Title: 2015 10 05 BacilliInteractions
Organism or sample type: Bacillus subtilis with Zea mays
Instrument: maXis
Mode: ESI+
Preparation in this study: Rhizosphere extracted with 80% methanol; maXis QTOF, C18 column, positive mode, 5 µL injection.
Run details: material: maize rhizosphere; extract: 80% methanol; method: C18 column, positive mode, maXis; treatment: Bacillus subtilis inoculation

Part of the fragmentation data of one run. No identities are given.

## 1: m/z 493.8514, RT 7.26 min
79.0629 71% | 87.0458 53% | 117.0916 90% | 119.0857 75% | 131.0695 51% |
153.0775 56% | 175.1162 54% | 177.0950 65% | 182.0933 77% | 193.0272 56% |
198.1264 59% | 232.1387 54% | 295.0932 55% | 313.1960 100% | 319.1720 57% |
331.2046 60% | 336.2339 54% | 366.6935 76% | 378.1383 56% | 389.2502 60% |
389.3861 53% | 411.2104 57% | 430.3074 53% | 445.2726 64% | 448.3126 61% |
457.9960 72% | 464.2591 57% | 464.7890 63%

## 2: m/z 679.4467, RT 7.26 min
62.0525 6% | 80.0578 6% | 102.0710 7% | 111.0745 5% | 117.0900 6% |
124.0817 5% | 131.0687 6% | 133.0853 21% | 144.0808 8% | 146.0910 5% |
147.0782 6% | 155.0992 7% | 166.0931 5% | 168.1067 5% | 177.1169 5% |
196.1082 5% | 221.1322 6% | 233.1804 6% | 254.1546 7% | 313.1975 5% |
339.0945 5% | 349.1927 6% | 412.1624 5% | 563.3665 7% | 616.3772 5% |
676.4224 6% | 677.4824 6% | 679.4419 100%

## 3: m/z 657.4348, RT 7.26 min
89.0634 8% | 102.0670 5% | 109.0735 5% | 124.0778 5% | 127.0402 4% |
133.0879 24% | 135.0807 4% | 135.1039 4% | 144.0797 7% | 146.0897 3% |
156.0192 4% | 167.0012 3% | 172.0919 5% | 173.0990 10% | 177.1085 4% |
209.1305 3% | 237.1312 3% | 276.8955 3% | 315.0757 4% | 376.1653 3% |
431.4381 3% | 506.3483 4% | 515.3083 4% | 519.3148 3% | 538.1215 4% |
631.6688 4% | 655.5963 3% | 657.4268 100%

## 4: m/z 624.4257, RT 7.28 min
133.0861 2% | 289.9453 1% | 291.9378 1% | 331.9549 2% | 351.9634 2% |
393.9695 3% | 413.9760 2% | 415.9712 2% | 455.9902 3% | 457.9811 1% |
475.9935 3% | 477.9905 5% | 540.0060 12% | 541.0094 2% | 558.0159 5% |
622.0291 100%

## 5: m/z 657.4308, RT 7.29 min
80.0560 5% | 87.0663 5% | 89.0576 5% | 102.0660 6% | 111.0781 5% |
117.0912 7% | 133.0885 18% | 144.0770 6% | 155.1017 6% | 166.0878 5% |
173.1027 12% | 175.1031 7% | 177.1128 7% | 211.0873 6% | 217.2028 6% |
221.1431 7% | 224.0806 5% | 233.1754 7% | 271.1297 5% | 279.1432 5% |
290.1685 5% | 313.1975 7% | 453.3489 6% | 456.2617 6% | 469.2245 6% |
592.7476 5% | 636.1441 5% | 657.4271 100%

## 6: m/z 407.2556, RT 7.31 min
83.0870 12% | 95.0845 19% | 108.0398 12% | 110.0787 11% | 111.0487 10% |
113.0004 100% | 127.9539 10% | 131.0103 10% | 133.0894 10% | 140.0452 11% |
153.0681 10% | 157.1088 11% | 165.0849 10% | 169.0271 70% | 170.0311 11% |
171.9811 12% | 175.1163 10% | 179.1462 9% | 185.0917 10% | 198.1432 13% |
205.1474 11% | 228.8828 11% | 251.1337 11% | 267.1407 10% | 309.2202 11% |
336.2120 11% | 341.2405 11% | 359.2393 14%

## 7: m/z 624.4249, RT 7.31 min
133.0853 1% | 186.9624 1% | 289.9434 2% | 291.9405 1% | 331.9574 2% |
351.9629 1% | 393.9702 4% | 413.9759 3% | 415.9737 2% | 455.9848 3% |
475.9940 4% | 477.9876 4% | 540.0057 13% | 541.0059 2% | 558.0192 4% |
622.0292 100%

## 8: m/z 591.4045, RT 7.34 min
79.0559 35% | 89.0605 37% | 101.0677 40% | 117.0872 62% | 124.0795 32% |
127.0761 37% | 131.0848 38% | 133.0853 100% | 156.9668 37% | 159.0486 32% |
161.0591 52% | 166.0904 37% | 168.1079 35% | 172.1020 61% | 177.1095 49% |
190.9309 36% | 191.1216 34% | 196.0693 35% | 210.1179 32% | 256.8338 32% |
289.8334 40% | 313.2152 34% | 348.1867 32% | 411.7348 39% | 445.2694 46% |
549.3313 33% | 588.3522 49% | 589.3893 34%

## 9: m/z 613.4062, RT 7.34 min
80.0543 5% | 89.0593 4% | 105.0417 4% | 117.0918 8% | 131.1105 4% |
145.0968 4% | 146.0995 4% | 158.0947 5% | 171.0984 4% | 177.1133 8% |
198.1600 5% | 208.0537 4% | 210.0833 4% | 268.9212 4% | 299.0924 4% |
301.1521 4% | 315.1922 4% | 345.6907 4% | 409.2816 4% | 410.1267 4% |
416.2736 4% | 437.7382 4% | 443.2294 4% | 449.2755 4% | 471.2379 4% |
520.2714 4% | 569.3662 4% | 613.4013 100%

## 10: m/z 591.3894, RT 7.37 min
88.0448 3% | 89.0615 3% | 124.0817 4% | 124.1216 4% | 133.0854 13% |
140.9077 5% | 147.1169 3% | 172.0937 3% | 177.1131 4% | 202.1203 4% |
215.1478 4% | 225.7773 4% | 255.1543 3% | 258.1196 4% | 301.1393 3% |
311.2549 4% | 317.8487 4% | 347.2005 4% | 353.2579 4% | 373.6555 4% |
378.2429 4% | 396.2308 4% | 430.2829 3% | 473.2990 4% | 570.7050 3% |
588.3801 4% | 588.8745 5% | 591.3889 100%

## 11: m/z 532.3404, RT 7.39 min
86.0987 5% | 101.0618 12% | 102.0678 5% | 115.0780 5% | 124.0352 4% |
131.0730 11% | 133.0880 6% | 144.0760 4% | 145.0691 5% | 151.0578 5% |
175.0663 5% | 176.0252 5% | 177.1081 6% | 186.0803 4% | 188.0572 5% |
201.0999 6% | 219.2028 5% | 229.1326 5% | 246.1117 5% | 254.1027 10% |
303.1670 5% | 360.2010 5% | 467.3187 5% | 496.3270 46% | 496.8301 23% |
497.3283 15% | 501.3102 5% | 532.3396 100%

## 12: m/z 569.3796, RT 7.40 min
82.9494 5% | 89.0618 4% | 103.0401 5% | 117.0922 7% | 129.0583 4% |
132.9931 4% | 133.0827 5% | 147.1010 5% | 167.0784 4% | 182.0854 5% |
203.1051 5% | 205.1438 6% | 216.9831 4% | 223.1115 4% | 249.1402 4% |
284.8725 4% | 288.9709 4% | 290.2104 5% | 298.1854 4% | 300.7107 5% |
341.2140 4% | 418.9756 5% | 435.7812 4% | 465.2665 4% | 535.2936 4% |
551.2949 5% | 561.2075 5% | 569.3735 100%

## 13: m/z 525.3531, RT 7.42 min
87.0440 3% | 87.0848 3% | 103.0764 3% | 104.0800 2% | 107.0873 3% |
117.0925 6% | 123.0827 2% | 131.0695 5% | 132.9918 2% | 146.0971 2% |
146.9009 2% | 151.1409 2% | 162.1299 2% | 172.0998 4% | 207.0941 3% |
255.1606 3% | 306.1200 2% | 313.2034 4% | 343.2285 3% | 355.2224 3% |
437.2267 2% | 438.7912 3% | 469.2361 3% | 487.3141 2% | 488.3571 3% |
505.3277 3% | 522.3505 3% | 525.3490 100%

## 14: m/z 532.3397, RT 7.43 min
87.0626 5% | 89.0598 6% | 103.0755 11% | 131.0727 20% | 133.0871 8% |
161.0659 5% | 166.0930 9% | 172.1006 6% | 173.0754 5% | 174.0970 5% |
210.0977 5% | 322.1484 5% | 326.1396 6% | 327.1765 5% | 345.1845 5% |
347.1857 5% | 350.9039 5% | 369.2161 5% | 403.2306 5% | 417.7312 5% |
448.1865 5% | 471.3501 5% | 496.3294 53% | 496.8270 21% | 497.3287 17% |
499.3000 5% | 530.2273 5% | 532.3406 100%

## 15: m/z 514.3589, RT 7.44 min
96.9980 34% | 101.0980 31% | 102.0535 32% | 115.0776 39% | 117.0896 82% |
144.0807 34% | 166.1134 52% | 172.0932 32% | 175.1338 44% | 177.1160 29% |
183.1116 30% | 194.1088 30% | 198.1318 30% | 215.1682 33% | 221.1351 31% |
233.1754 100% | 255.1527 35% | 307.0983 30% | 313.1963 38% | 332.2191 33% |
371.2419 64% | 389.2474 65% | 401.2207 48% | 429.2842 38% | 487.3228 35% |
506.3185 45% | 506.3465 33%

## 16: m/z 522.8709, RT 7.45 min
110.0975 22% | 117.0903 77% | 131.0713 100% | 131.0991 26% | 147.0696 24% |
175.1284 25% | 201.1209 24% | 223.1352 23% | 233.1709 26% | 279.2429 25% |
291.2117 35% | 313.1974 36% | 321.1857 22% | 331.2123 25% | 343.2396 22% |
371.2315 27% | 372.2386 24% | 389.2630 25% | 390.2600 28% | 429.2855 24% |
445.2759 22% | 463.2588 22% | 488.3271 25% | 505.3365 26% | 520.2668 23%

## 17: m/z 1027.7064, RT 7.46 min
86.1013 2% | 87.0477 2% | 117.0899 4% | 155.1190 1% | 175.1346 2% |
232.1338 1% | 292.2253 1% | 329.1878 1% | 356.2500 3% | 367.8748 1% |
428.2766 1% | 442.2697 2% | 469.3276 3% | 470.2457 1% | 470.7287 1% |
524.3730 1% | 568.3970 1% | 582.4128 2% | 583.4031 1% | 671.4370 2% |
682.4903 3% | 683.4719 1% | 691.3909 1% | 707.2266 2% | 775.7030 1% |
1023.7421 1% | 1024.7578 2% | 1027.7096 100%

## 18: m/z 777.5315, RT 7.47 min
85.0687 1% | 99.0808 1% | 103.0421 1% | 144.0234 1% | 145.0588 1% |
157.0963 1% | 157.1352 1% | 159.1215 1% | 164.9317 1% | 181.7903 1% |
190.1158 1% | 193.1128 1% | 235.1167 1% | 301.0623 1% | 358.2376 1% |
487.2937 1% | 502.7132 1% | 503.8059 1% | 511.2545 1% | 525.3718 1% |
621.4272 1% | 735.4812 1% | 741.4536 1% | 756.4651 1% | 774.9963 1% |
775.5594 1% | 775.9918 1% | 777.5329 100%

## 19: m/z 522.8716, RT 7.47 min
92.9487 29% | 99.0828 31% | 103.0744 64% | 117.0924 100% | 131.0695 64% |
138.0991 27% | 145.1087 32% | 175.1320 31% | 187.1177 29% | 200.1127 28% |
203.1116 55% | 233.1764 58% | 234.1768 41% | 254.1041 34% | 331.2123 68% |
366.0923 28% | 371.2411 67% | 447.2870 37% | 467.8129 27% | 504.9847 27% |
521.2998 33% | 521.3166 26%

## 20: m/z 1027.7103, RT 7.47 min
117.0901 1% | 134.9629 1% | 157.0988 1% | 172.1063 1% | 173.1015 1% |
175.1327 1% | 213.1575 1% | 227.1753 2% | 233.1720 3% | 234.1768 1% |
240.0825 1% | 264.2015 1% | 279.1697 1% | 347.2190 1% | 356.2488 3% |
388.1396 1% | 425.0856 1% | 435.9305 1% | 489.0464 1% | 550.8093 1% |
671.4474 1% | 672.4211 1% | 706.7823 1% | 983.0983 1% | 1023.7694 1% |
1024.1372 1% | 1026.2001 1% | 1027.7083 100%

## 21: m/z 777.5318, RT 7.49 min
80.0542 1% | 102.0716 1% | 103.0683 1% | 109.0756 1% | 117.0902 1% |
132.0752 1% | 144.0807 1% | 146.0947 1% | 157.1235 1% | 164.0901 1% |
172.0985 1% | 191.1452 1% | 199.1211 1% | 210.1218 1% | 263.1716 1% |
267.0627 1% | 272.1324 1% | 299.8114 1% | 323.1447 1% | 323.7025 1% |
342.7176 1% | 349.0441 1% | 464.8247 1% | 583.8745 1% | 702.0966 1% |
774.9931 1% | 775.5527 1% | 777.5311 100%

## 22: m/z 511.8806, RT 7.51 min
115.0771 49% | 117.0902 100% | 124.0817 44% | 131.0695 33% | 135.0068 42% |
159.1338 33% | 172.0941 52% | 175.1303 62% | 177.0104 33% | 190.1021 30% |
199.0959 31% | 221.1202 30% | 221.1942 31% | 225.0936 33% | 233.1771 73% |
255.1551 50% | 260.9027 30% | 281.1498 30% | 313.1994 41% | 331.2150 70% |
358.8061 33% | 371.2305 43% | 380.1591 30% | 389.2575 62% | 447.2880 47% |
453.1456 33% | 481.8144 30% | 505.3395 34%

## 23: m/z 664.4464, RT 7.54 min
80.0564 22% | 89.0590 50% | 90.9773 25% | 102.0662 32% | 117.0787 24% |
117.0938 47% | 124.0799 25% | 131.0897 27% | 133.0853 100% | 151.0855 60% |
164.0902 49% | 168.1063 22% | 177.1121 44% | 191.1299 34% | 209.1291 24% |
221.1362 23% | 222.1444 23% | 251.1495 21% | 255.1551 31% | 260.1582 21% |
279.1819 49% | 297.1974 22% | 347.1783 21% | 359.2029 24% | 375.1943 21% |
399.2402 23% | 482.9149 22% | 497.3238 21%

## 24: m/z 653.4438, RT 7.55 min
89.0590 41% | 113.0206 15% | 124.0823 17% | 129.0877 13% | 133.0866 100% |
134.0948 14% | 146.0948 26% | 151.0897 27% | 157.1010 14% | 164.0877 13% |
172.0933 22% | 177.1127 36% | 186.1047 18% | 189.0674 14% | 193.1074 16% |
212.1285 14% | 252.1967 15% | 255.1558 18% | 279.1801 16% | 284.1414 13% |
301.1632 17% | 322.8162 17% | 324.8914 13% | 417.2478 15% | 552.3364 15% |
649.4617 15% | 650.4247 19% | 650.7664 15%

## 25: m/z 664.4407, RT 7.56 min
80.0553 5% | 87.0447 4% | 89.0596 7% | 99.0849 4% | 117.0922 7% |
124.0852 7% | 131.0796 4% | 133.0867 10% | 151.0832 10% | 172.1194 3% |
174.1049 3% | 177.1099 5% | 185.0485 4% | 190.1190 3% | 196.1139 3% |
207.7958 3% | 218.1033 4% | 221.1386 4% | 232.1399 3% | 233.1734 3% |
236.1221 4% | 295.1070 3% | 377.2189 5% | 463.3217 3% | 493.3075 4% |
573.0917 3% | 602.7318 4% | 664.4375 100%

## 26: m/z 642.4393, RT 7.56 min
87.0830 28% | 89.0593 54% | 95.0847 29% | 101.0638 33% | 102.0687 27% |
103.0408 41% | 117.0919 37% | 124.0840 30% | 129.0945 28% | 131.0949 33% |
133.0867 100% | 146.0941 35% | 164.9241 44% | 173.1180 38% | 175.1321 33% |
177.1133 58% | 178.1166 27% | 184.9079 28% | 235.1530 30% | 241.0787 30% |
254.0977 38% | 257.1385 31% | 261.1566 33% | 269.0452 29% | 293.9742 37% |
315.1780 34% | 469.2333 29% | 621.4250 29%

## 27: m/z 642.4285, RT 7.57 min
87.0477 3% | 89.0574 4% | 102.0663 3% | 109.0732 3% | 111.1179 3% |
117.0916 10% | 133.0873 8% | 134.0867 3% | 144.0783 4% | 151.0822 3% |
167.8502 3% | 177.1105 10% | 178.1134 6% | 179.1090 3% | 190.1215 3% |
195.1129 3% | 200.0059 3% | 221.1351 4% | 257.1322 4% | 305.2545 3% |
315.2074 3% | 333.1907 4% | 344.2174 3% | 491.2827 3% | 520.3032 3% |
622.4340 5% | 640.3991 3% | 642.4241 100%

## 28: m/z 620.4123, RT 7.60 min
125.9923 6% | 133.0856 11% | 191.1296 7% | 247.9340 6% | 269.9366 9% |
274.9340 7% | 289.9437 9% | 290.9269 6% | 309.9514 6% | 329.9561 6% |
331.9523 13% | 333.9531 8% | 351.9597 8% | 353.9529 7% | 373.9627 7% |
393.9694 24% | 395.9647 6% | 413.9759 17% | 415.9699 22% | 455.9891 25% |
457.9824 8% | 475.9916 29% | 477.9918 53% | 494.0039 7% | 540.0051 100% |
541.0075 12% | 558.0172 37% | 620.4086 60%

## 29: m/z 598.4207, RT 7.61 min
102.0688 58% | 103.0481 31% | 105.0906 32% | 117.0890 54% | 124.0330 35% |
124.0784 37% | 130.9853 32% | 133.0863 100% | 145.1015 34% | 146.0995 40% |
147.0983 41% | 149.0873 31% | 177.1181 30% | 191.1315 30% | 199.1211 39% |
210.1178 30% | 219.1211 48% | 232.9250 35% | 241.0879 31% | 254.2055 29% |
279.2462 32% | 311.2232 42% | 420.1891 31% | 477.3082 31% | 505.3459 46% |
571.1608 30% | 583.3510 30% | 596.4153 49%

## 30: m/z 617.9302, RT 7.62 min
80.0560 9% | 124.0796 11% | 125.9871 10% | 133.0862 59% | 142.9517 9% |
147.0406 14% | 186.9610 11% | 189.1626 9% | 247.9310 13% | 269.9402 9% |
289.9424 14% | 291.9376 10% | 309.9564 10% | 311.9478 14% | 331.9527 26% |
351.9591 9% | 393.9708 40% | 411.9791 9% | 413.9818 37% | 415.9697 22% |
437.3388 10% | 455.9835 27% | 475.9901 37% | 477.9882 41% | 540.0060 100% |
540.9949 15% | 558.0150 51% | 615.3256 10%

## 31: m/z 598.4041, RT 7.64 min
89.0589 5% | 117.0890 3% | 117.1131 3% | 124.0792 3% | 133.0850 8% |
147.1050 4% | 149.1286 3% | 155.0992 6% | 164.9155 3% | 172.1041 3% |
177.1171 3% | 188.1035 5% | 199.1005 3% | 205.1389 5% | 210.1178 3% |
221.1321 5% | 223.8842 3% | 224.1044 3% | 228.1374 4% | 313.2679 3% |
350.2300 3% | 361.2183 3% | 437.2681 3% | 469.3019 3% | 477.7730 3% |
559.0475 4% | 596.8819 3% | 598.3966 100%

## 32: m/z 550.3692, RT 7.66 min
102.0691 15% | 103.0739 15% | 117.0938 31% | 127.0806 12% | 131.0704 100% |
132.0694 14% | 133.0871 22% | 144.0868 20% | 149.0291 13% | 164.9298 11% |
171.1036 11% | 172.0951 18% | 188.1009 12% | 219.1627 11% | 240.0875 13% |
255.1559 11% | 273.1600 16% | 285.1981 12% | 385.2142 15% | 399.8801 15% |
403.2209 14% | 443.2594 25% | 449.2689 12% | 461.2723 19% | 517.3086 11% |
523.1460 11% | 533.2770 11% | 548.8608 12%

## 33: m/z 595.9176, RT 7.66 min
89.0608 70% | 97.0648 46% | 100.0748 47% | 101.0718 45% | 102.0682 71% |
103.0392 94% | 105.0437 46% | 107.9696 61% | 133.0850 100% | 161.1290 47% |
166.0904 81% | 172.0959 56% | 175.1321 61% | 186.1047 47% | 188.1172 51% |
211.1480 45% | 243.1421 51% | 254.1092 100% | 290.9243 45% | 303.1912 45% |
313.2117 45% | 321.2360 62% | 344.3022 53% | 351.2504 46% | 419.2595 50% |
448.3002 58% | 513.2076 46% | 561.3788 60%

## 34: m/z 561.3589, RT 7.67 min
80.9444 4% | 89.0608 7% | 101.0857 5% | 103.0735 6% | 105.0845 5% |
131.0705 20% | 144.0784 5% | 151.0529 5% | 157.0241 5% | 161.1191 10% |
163.1162 4% | 172.0957 6% | 197.7824 5% | 201.1294 5% | 202.0383 5% |
254.0974 9% | 287.1993 5% | 315.2241 5% | 327.1771 6% | 385.2154 6% |
446.9920 5% | 505.3357 4% | 517.4546 6% | 525.3503 42% | 525.8547 21% |
526.3509 24% | 526.8513 7% | 561.3589 100%

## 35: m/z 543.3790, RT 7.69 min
98.0721 24% | 101.0598 25% | 111.0699 24% | 115.0759 34% | 117.0910 100% |
144.0712 36% | 168.1131 26% | 172.0971 47% | 173.1025 39% | 175.1348 49% |
190.8431 22% | 233.1738 52% | 234.1784 35% | 255.1534 50% | 256.1748 27% |
268.1131 28% | 291.2222 30% | 313.1957 46% | 328.8345 27% | 329.1969 44% |
331.2083 30% | 371.2404 62% | 372.2454 27% | 389.2499 59% | 429.2806 31% |
487.3226 48% | 488.3345 30% | 541.2814 26%

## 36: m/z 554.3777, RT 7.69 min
97.0635 1% | 117.0920 6% | 124.0827 1% | 131.0673 2% | 135.0069 1% |
165.0773 1% | 175.1340 2% | 177.1169 1% | 203.1420 1% | 219.1793 1% |
295.1822 1% | 313.1991 3% | 323.1521 1% | 384.8449 1% | 389.2583 2% |
429.2840 1% | 502.2856 1% | 503.9267 1% | 509.3416 1% | 540.9854 1% |
545.3540 1% | 554.3706 100%

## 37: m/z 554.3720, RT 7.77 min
80.0525 1% | 89.0602 2% | 99.0828 1% | 102.0647 3% | 113.0626 1% |
117.0900 2% | 121.0640 1% | 124.0796 1% | 133.0868 1% | 161.0483 1% |
172.0933 3% | 175.1356 2% | 177.1110 2% | 186.1228 1% | 203.1137 1% |
215.1463 1% | 221.1381 2% | 255.1564 2% | 331.2078 1% | 370.3693 1% |
371.2381 2% | 389.2524 2% | 429.2865 2% | 447.2929 2% | 452.3971 1% |
520.3986 1% | 545.3702 1% | 554.3702 100%

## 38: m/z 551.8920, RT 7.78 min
102.0684 71% | 117.0911 85% | 133.0851 46% | 134.0959 42% | 144.0766 37% |
146.0913 68% | 164.9318 38% | 172.0941 71% | 175.1332 69% | 177.1131 85% |
232.1278 71% | 233.1757 100% | 235.1467 46% | 251.1811 38% | 313.1924 63% |
331.2111 38% | 363.2715 45% | 389.2533 52% | 435.2253 43% | 505.3315 80% |
522.8643 35% | 545.3514 51% | 549.3368 70%

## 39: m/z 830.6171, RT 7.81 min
89.0596 29% | 102.0670 25% | 117.0891 28% | 133.0864 100% | 144.0775 31% |
146.0935 26% | 155.1009 30% | 157.1210 63% | 158.1201 32% | 159.0988 19% |
163.1213 19% | 166.0914 51% | 175.0947 34% | 175.1332 18% | 177.1139 47% |
188.1035 40% | 199.1287 27% | 210.1141 25% | 215.1611 22% | 216.1697 24% |
221.1414 21% | 230.1540 21% | 232.1303 31% | 233.1346 21% | 243.1297 20% |
290.1738 19% | 353.2179 21% | 830.6191 43%

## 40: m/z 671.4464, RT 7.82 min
80.0560 4% | 89.0611 8% | 99.0788 4% | 102.0671 5% | 117.0926 7% |
124.0794 6% | 131.0681 5% | 133.0857 16% | 134.0962 4% | 144.0764 5% |
146.0985 8% | 168.1119 5% | 177.1125 17% | 188.1040 4% | 190.1268 4% |
210.1179 4% | 234.1343 4% | 235.1516 5% | 249.1527 4% | 254.1017 6% |
255.1618 5% | 267.1602 4% | 290.1754 4% | 305.1621 6% | 524.7569 4% |
636.3998 4% | 669.7573 6% | 671.4420 100%

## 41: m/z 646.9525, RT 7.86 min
89.0596 30% | 103.0409 16% | 124.0816 18% | 133.0861 100% | 144.0765 33% |
147.0655 23% | 155.0959 25% | 166.0886 14% | 171.1157 15% | 177.1149 28% |
190.1245 20% | 191.1285 42% | 193.1073 14% | 205.1118 15% | 234.1495 14% |
235.7891 15% | 249.1741 16% | 251.1810 19% | 254.1073 17% | 255.1608 14% |
289.1637 16% | 317.2002 19% | 461.2952 16% | 463.2947 20% | 486.8242 14% |
589.7213 15% | 644.0063 14% | 645.3999 17%

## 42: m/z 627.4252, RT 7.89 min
89.0602 9% | 102.0684 6% | 117.0877 5% | 124.0827 8% | 129.0694 3% |
133.0856 10% | 143.0706 3% | 144.0750 3% | 146.0922 6% | 147.1036 8% |
149.0808 4% | 155.1017 5% | 168.1043 6% | 175.1274 3% | 177.1133 4% |
205.1442 4% | 217.1149 3% | 221.1339 4% | 225.1205 3% | 256.1665 3% |
331.2288 4% | 459.2972 3% | 607.6324 3% | 622.4240 3% | 624.0331 13% |
624.4220 3% | 625.0391 5% | 627.4169 100%

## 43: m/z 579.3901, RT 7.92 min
103.0748 56% | 108.0853 26% | 115.0802 21% | 117.0905 37% | 131.0702 100% |
133.0986 32% | 151.0822 23% | 158.0948 27% | 175.1314 36% | 177.1127 20% |
189.1129 56% | 202.1175 22% | 232.1370 21% | 233.1748 25% | 233.9853 20% |
255.1568 59% | 313.2008 23% | 327.1818 24% | 331.2205 25% | 356.9783 21% |
371.2348 20% | 385.2302 56% | 403.2238 44% | 404.2254 22% | 447.2909 21% |
487.3117 22% | 545.3654 25% | 563.3805 27%

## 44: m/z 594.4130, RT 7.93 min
102.0692 24% | 103.0748 100% | 104.0803 16% | 144.0760 14% | 146.0955 49% |
158.1171 15% | 161.1186 37% | 172.0986 19% | 219.1637 18% | 221.1371 15% |
299.1819 21% | 313.1942 14% | 349.1929 15% | 363.2476 29% | 364.2548 16% |
375.2333 15% | 473.3034 22% | 538.7954 15% | 543.3136 15% | 555.2795 16% |
555.3680 29% | 555.8768 14% | 561.3584 19% | 564.3725 19% | 590.8780 33% |
591.3867 41% | 591.8866 39% | 592.3826 22%

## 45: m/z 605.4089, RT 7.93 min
103.0740 5% | 124.0829 6% | 133.0863 7% | 134.0844 4% | 139.1221 4% |
145.1066 3% | 148.1034 3% | 155.0963 5% | 159.1172 4% | 161.1161 3% |
172.1017 3% | 177.1134 8% | 178.1179 4% | 188.1053 3% | 194.0398 3% |
205.1475 3% | 210.1120 5% | 219.1599 6% | 240.0426 3% | 259.1908 3% |
317.1916 4% | 322.1807 3% | 331.2111 3% | 491.3109 3% | 577.3739 3% |
603.3666 3% | 603.4203 5% | 605.4036 100%

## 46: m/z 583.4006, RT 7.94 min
80.0543 3% | 89.0627 2% | 103.0771 2% | 107.0831 1% | 107.9727 2% |
115.0787 2% | 117.0926 7% | 131.0681 2% | 133.0860 2% | 144.0798 2% |
146.0947 1% | 147.1251 2% | 172.0960 2% | 175.1347 2% | 188.0921 1% |
233.1780 2% | 331.2090 2% | 387.2434 2% | 389.2562 2% | 438.2834 1% |
447.2902 2% | 487.3145 3% | 506.3434 2% | 558.0245 2% | 563.3810 2% |
583.3940 100%

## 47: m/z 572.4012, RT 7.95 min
81.0715 16% | 115.0760 47% | 117.0915 100% | 166.0919 25% | 172.0967 24% |
175.1314 60% | 177.1137 32% | 215.1509 16% | 233.1744 60% | 234.1770 18% |
254.0964 15% | 255.1544 24% | 256.0540 15% | 313.2012 25% | 331.2074 28% |
332.2142 14% | 371.2363 31% | 389.2480 40% | 429.2867 23% | 447.2445 19% |
447.2910 30% | 448.2977 20% | 487.3230 15% | 495.5092 14% | 522.3417 14% |
545.3677 16% | 563.3729 15% | 564.3737 17%

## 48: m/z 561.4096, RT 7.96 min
80.0525 17% | 81.0984 13% | 99.0805 12% | 102.0680 14% | 115.0737 37% |
117.0905 100% | 123.0488 16% | 146.0916 12% | 147.1035 14% | 162.0187 13% |
165.1029 13% | 172.0965 17% | 175.1339 55% | 177.1126 12% | 190.1188 19% |
224.0302 12% | 225.0849 12% | 233.1771 20% | 251.1822 14% | 259.0180 13% |
291.2178 16% | 309.1890 12% | 363.2457 13% | 391.2641 13% | 497.3564 13% |
523.3328 16% | 524.3339 13% | 543.3462 17%

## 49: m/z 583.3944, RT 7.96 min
89.0646 1% | 99.0791 1% | 102.0677 1% | 103.0762 1% | 109.0728 1% |
115.0750 1% | 117.0910 5% | 118.0964 1% | 124.0804 2% | 131.0706 1% |
146.0941 2% | 175.1329 2% | 177.1119 2% | 184.9863 1% | 233.1800 2% |
255.1582 1% | 268.1102 1% | 291.2119 1% | 371.2398 1% | 393.1974 1% |
429.2741 1% | 481.2541 2% | 487.3335 2% | 537.3336 1% | 545.3671 1% |
583.3924 100%

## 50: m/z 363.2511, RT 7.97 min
110.1039 8% | 129.0697 7% | 135.0046 9% | 137.0987 7% | 173.0988 8% |
177.1362 10% | 191.1921 7% | 211.1423 6% | 218.9175 8% | 234.1436 9% |
235.0602 8% | 239.0949 8% | 250.1142 8% | 263.2050 7% | 273.1569 10% |
275.1254 8% | 276.1652 7% | 291.9971 7% | 296.8653 8% | 302.0708 8% |
304.0852 7% | 318.1537 7% | 323.8937 10% | 323.9533 12% | 334.1848 7% |
335.0941 8% | 337.1718 8% | 363.2507 100%

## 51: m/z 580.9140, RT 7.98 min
89.0614 30% | 109.0777 19% | 117.0926 96% | 121.1013 19% | 124.0803 28% |
131.0682 24% | 133.0885 66% | 136.0688 19% | 144.0792 35% | 146.0922 26% |
175.1349 100% | 177.1142 72% | 190.1188 21% | 233.1748 42% | 234.1799 20% |
255.1618 21% | 261.1279 27% | 291.2142 19% | 305.1572 39% | 313.2004 47% |
331.2094 19% | 429.2869 22% | 447.2969 49% | 469.3758 19% | 487.3290 39% |
505.3333 32% | 563.3659 19% | 578.3779 21%
